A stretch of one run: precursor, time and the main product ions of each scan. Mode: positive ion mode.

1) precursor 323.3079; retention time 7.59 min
strong (>30%): 133.098 142.019 147.077 159.084 179.068 180.098 186.094 190.114 193.963 199.124 204.105 225.075 229.213 231.015 236.990 239.247 275.212 278.224 279.197 280.236 281.241 282.827 290.179 294.282 295.129 304.136 313.183 316.208 321.135 321.199 321.238

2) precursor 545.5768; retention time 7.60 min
strong (>30%): 317.178 318.185 335.187 486.270 487.277 543.293
medium (5-30%): 123.120 159.080 161.091 187.148 205.178 265.949 269.139 274.176 280.199 290.071 292.130 312.110 332.199 334.235 336.194 354.210 376.704 385.210 405.241 420.250 424.344 428.329 436.286 450.300 453.289 484.289 488.275 489.287 502.292 525.299

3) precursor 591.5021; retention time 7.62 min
strong (>30%): 317.180 527.325 563.298 564.305 573.285 575.285
medium (5-30%): 133.101 229.215 283.131 318.176 323.197 329.100 335.190 341.174 362.296 371.298 371.799 380.309 495.369 528.329 529.321 546.360 551.306 551.361 552.360 555.318 564.264 565.295 566.291 567.296 569.368 574.288 575.400 576.284 589.320 589.387

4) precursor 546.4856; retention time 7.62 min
strong (>30%): 317.176 318.180 335.188 486.273 487.278 488.271
medium (5-30%): 109.098 123.081 140.093 159.077 164.016 171.117 178.159 190.119 238.083 239.081 247.145 258.215 272.791 273.173 278.165 297.187 301.203 315.162 323.194 336.201 341.177 357.201 395.209 404.245 429.368 436.281 450.290 451.295 489.279 501.322

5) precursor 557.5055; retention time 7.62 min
strong (>30%): 279.227 317.175 329.173 332.146 458.234 529.318 539.306 540.300 541.294
medium (5-30%): 128.008 145.107 173.135 191.141 209.044 220.049 237.064 245.153 259.139 261.221 279.261 326.197 341.187 351.224 357.310 388.242 392.232 407.652 484.310 488.246 491.285 493.340 495.377 496.184 535.348 542.317 555.291

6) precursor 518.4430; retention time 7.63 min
strong (>30%): 448.221 449.227 450.221
medium (5-30%): 191.172 269.116 362.267 364.280 371.294 390.259 420.226 428.185 448.367 451.215 461.314 474.270 475.271 486.271
weak (<5%): 110.091 149.057 152.068 165.088 209.082 211.211 220.203 228.121 300.220 303.191 335.164 370.240 392.263 416.502 445.830 469.553 476.271 500.372 502.016

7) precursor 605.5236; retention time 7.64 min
strong (>30%): 587.302
medium (5-30%): 191.072 275.168 301.181 317.182 318.131 323.197 325.198 341.182 344.231 345.161 347.201 394.944 453.192 460.490 467.204 490.283 560.655 563.303 569.339 573.313 575.304 588.304 589.301 589.696 590.299 603.390 603.431
weak (<5%): 175.110 175.141 260.089 262.144 473.370 500.573 528.323 603.232

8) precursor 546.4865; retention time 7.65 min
strong (>30%): 238.083 317.176 318.179 335.189 436.280 486.274 488.268 531.332
medium (5-30%): 133.078 161.101 216.132 228.106 274.150 276.167 279.108 289.069 292.130 303.182 319.181 322.202 323.183 328.116 378.290 404.256 439.292 450.299 457.289 459.244 463.199 482.114 487.183 487.277 489.275 499.308 515.291 544.294

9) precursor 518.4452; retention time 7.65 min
strong (>30%): 448.222 449.225 450.220
medium (5-30%): 362.269 390.266 420.224 421.233 422.229 451.220 474.269 475.277 477.270 482.287
weak (<5%): 119.087 138.134 157.070 220.203 223.124 254.243 282.757 296.142 299.180 354.690 356.111 448.127 450.290 452.218 460.298 476.275 483.293 486.281 490.268 515.422 516.046 516.312 516.353

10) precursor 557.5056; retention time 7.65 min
strong (>30%): 285.173 486.193 493.343 522.348 530.312 539.299 540.304 542.304
medium (5-30%): 72.977 103.099 187.091 193.158 197.024 215.121 228.132 263.127 266.115 274.150 277.210 291.159 297.197 301.211 302.206 303.158 313.141 315.230 316.701 332.145 333.144 343.245 350.188 444.999 460.226 529.316 541.301 555.847

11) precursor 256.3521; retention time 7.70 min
strong (>30%): 74.940 114.068 121.093 131.090 137.092 147.091 157.122 168.051 183.114 188.072 191.103 204.108 214.121 221.045 239.094

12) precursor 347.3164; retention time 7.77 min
strong (>30%): 91.049 105.068 117.072 133.061 162.921 195.115 215.179 251.199 259.110 267.162 283.158 285.177 288.111 292.117 293.176 298.093 299.148 302.140 303.188 308.184 311.136 311.203 313.224 316.739 317.143 318.128 323.102 323.779 325.403 326.145 326.667 327.146 330.057 330.158 342.142 345.235

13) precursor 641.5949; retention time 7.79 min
strong (>30%): 605.393 623.357 624.364 625.355
medium (5-30%): 203.159 245.116 263.191 289.190 341.181 349.194 410.142 442.202 474.220 493.340 494.338 495.235 496.241 507.354 520.303 528.313 529.317 530.311 531.321 543.340 544.337 545.329 553.306 554.312 556.320 561.238 565.312 575.426 606.401 626.358 627.357 639.281

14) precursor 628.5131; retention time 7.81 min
strong (>30%): 347.193 500.269 610.279 625.414
medium (5-30%): 149.128 219.149 220.929 267.171 273.180 283.104 285.167 315.119 323.189 323.324 341.164 348.194 361.190 370.079 434.239 450.197 468.789 493.226 494.331 509.291 529.315 545.245 549.398 552.322 563.262 585.335 593.327 605.416 611.292 612.278 616.873 624.388

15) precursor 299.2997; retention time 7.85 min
strong (>30%): 54.989 91.055 116.077 122.098 128.946 136.118 141.950 149.089 149.134 150.135 153.134 154.126 155.106 156.101 163.145 175.143 177.164 178.164 181.156 182.159 186.982 219.097 219.208 221.216 237.214 238.221 240.177 255.224 256.234 273.764 285.169 293.169
medium (5-30%): 220.217

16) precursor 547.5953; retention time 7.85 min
strong (>30%): 293.177 311.189 329.201
medium (5-30%): 294.183 312.193 545.335
weak (<5%): 168.080 184.890 198.218 217.127 219.146 225.066 243.923 250.068 262.069 300.299 318.150 330.146 330.196 333.231 430.291 452.374 465.293 529.511 531.340 532.338

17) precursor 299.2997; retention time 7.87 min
strong (>30%): 82.893 97.101 126.094 131.083 135.124 139.113 143.086 144.106 145.099 150.130 153.130 154.136 155.133 163.148 167.139 168.146 171.140 172.144 180.103 182.154 195.067 195.206 208.121 219.079 220.210 232.090 235.128 237.221 238.228 239.238 245.106 246.219 250.103 253.298 273.139 283.912

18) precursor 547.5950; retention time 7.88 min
strong (>30%): 293.179 311.189 312.191 329.198 545.368
medium (5-30%): 146.060 161.070 161.136 164.919 221.092 227.208 231.130 293.241 294.179 314.014 315.181 327.672 329.024 330.201 352.223 409.183 414.672 426.823 436.314 472.151 472.264 474.246 479.164 479.321 481.323 488.258 489.323 490.270 501.364 517.300 532.340

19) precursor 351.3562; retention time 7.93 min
strong (>30%): 91.106 107.145 130.140 155.189 162.834 167.129 249.277 345.326 349.392
medium (5-30%): 62.952 76.921 165.120 166.183 177.220 189.100 199.115 214.157 214.224 214.244 222.266 223.243 227.237 232.287 235.248 235.273 241.196 244.751 245.262 248.279 250.281 251.198 304.281 305.365 308.307 309.302 331.333

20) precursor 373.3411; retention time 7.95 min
strong (>30%): 123.138 137.120 165.146 171.050 188.794 203.155 219.205 230.202 237.728 244.737 247.303 250.067 253.757 254.753 254.817 262.764 263.762 294.331 311.350 312.224 361.327 371.406
medium (5-30%): 87.924 152.160 160.201 206.188 212.254 231.215 249.246 255.272 259.301 264.263 264.318 272.299 293.335 371.447

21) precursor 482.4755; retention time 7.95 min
strong (>30%): 105.123 133.065 140.124 145.142 166.155 203.192 210.210 219.261 226.278 236.239 240.257 253.755 265.287 278.307 296.293 297.267 298.228 314.354 334.359 343.371 354.350 367.392 373.405 376.430 403.463 418.466 419.486 432.501 434.473 436.481 440.531 449.501 450.513 467.510 480.523 480.772

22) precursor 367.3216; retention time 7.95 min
strong (>30%): 89.098 133.101 147.076 153.116 155.165 165.108 167.083 167.157 169.067 179.128 179.162 191.135 191.205 207.244 211.141 232.196 245.141 255.752 265.332 267.939 291.339 293.330 299.285 299.350 301.351 308.299 319.319 327.408 330.758 333.355 345.430 353.425 358.924 365.324

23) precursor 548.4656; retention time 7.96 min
strong (>30%): 293.328 299.354 311.351 329.368 472.507 481.453 545.681 546.579
medium (5-30%): 136.110 140.129 146.151 163.086 165.174 179.130 185.212 203.212 223.118 276.947 286.252 293.275 294.328 325.257 335.284 375.257 435.412 441.409 475.510 486.529 499.463 499.566 502.975 503.577 504.502 517.596 533.378 538.515

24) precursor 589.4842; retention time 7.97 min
strong (>30%): 88.949 117.107 133.136 145.109 179.182 184.155 204.190 210.240 270.278 303.206 308.228 311.286 329.281 373.300 377.228 386.312 390.288 391.370 418.376 429.348 432.277 485.397 489.774 509.345 521.348 523.413 537.425 538.412 561.433 564.449 569.455 571.061 584.291 586.504 587.411 587.530

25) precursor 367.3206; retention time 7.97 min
strong (>30%): 105.104 119.125 157.144 299.281 315.209 355.874
medium (5-30%): 93.097 109.053 135.083 183.071 191.205 199.086 203.202 205.246 213.142 223.230 244.943 261.272 264.166 265.130 267.238 282.199 285.209 285.239 293.254 299.202 300.275 303.220 321.244 344.264 345.325 349.390 353.285 355.307 365.337

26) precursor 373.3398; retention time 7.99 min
strong (>30%): 156.139 164.082 207.098 311.191 329.202 371.158 371.220 371.263
medium (5-30%): 109.094 111.115 121.039 122.057 138.064 139.127 147.120 148.119 154.028 161.134 191.177 192.796 201.162 213.822 213.938 234.132 246.973 255.120 263.122 283.192 293.176 293.218 317.156 319.163 333.214 345.686 352.149 370.300

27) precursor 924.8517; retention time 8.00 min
strong (>30%): 472.258 473.261 474.256
medium (5-30%): 436.280 475.258 476.259 922.012 923.018
weak (<5%): 437.289

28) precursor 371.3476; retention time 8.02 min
strong (>30%): 369.295
medium (5-30%): 85.945 109.103 116.032 121.098 125.134 133.062 145.100 156.138 165.045 165.124 167.083 179.065 191.065 205.085 207.041 213.124 218.100 234.100 245.120 247.136 254.117 273.189 300.990 302.169 311.193 313.219 318.208 330.257 339.319 349.204 356.082 356.224 369.255 369.341 369.346

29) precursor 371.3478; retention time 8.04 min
strong (>30%): 369.295
medium (5-30%): 123.076 127.156 133.098 144.100 145.069 147.117 150.067 156.136 161.132 163.072 166.112 179.122 188.007 191.070 192.080 204.125 205.082 207.098 231.100 237.061 243.216 247.125 261.262 275.118 282.182 293.178 311.181 321.189 327.788 342.784 369.163 369.205 369.226 369.260 369.352

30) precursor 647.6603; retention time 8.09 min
strong (>30%): 343.194 344.196
medium (5-30%): 327.214 361.206 362.207
weak (<5%): 345.197 349.212 363.214

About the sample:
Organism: Cyanobacteria
Instrument: maXis
Study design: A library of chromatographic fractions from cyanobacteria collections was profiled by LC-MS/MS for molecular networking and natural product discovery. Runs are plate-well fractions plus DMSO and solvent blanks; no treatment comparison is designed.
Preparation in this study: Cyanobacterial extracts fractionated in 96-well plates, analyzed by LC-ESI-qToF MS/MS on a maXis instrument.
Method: LC-ESI-qToF MS/MS, maXis
Dataset: Cyanobacteria
Accession: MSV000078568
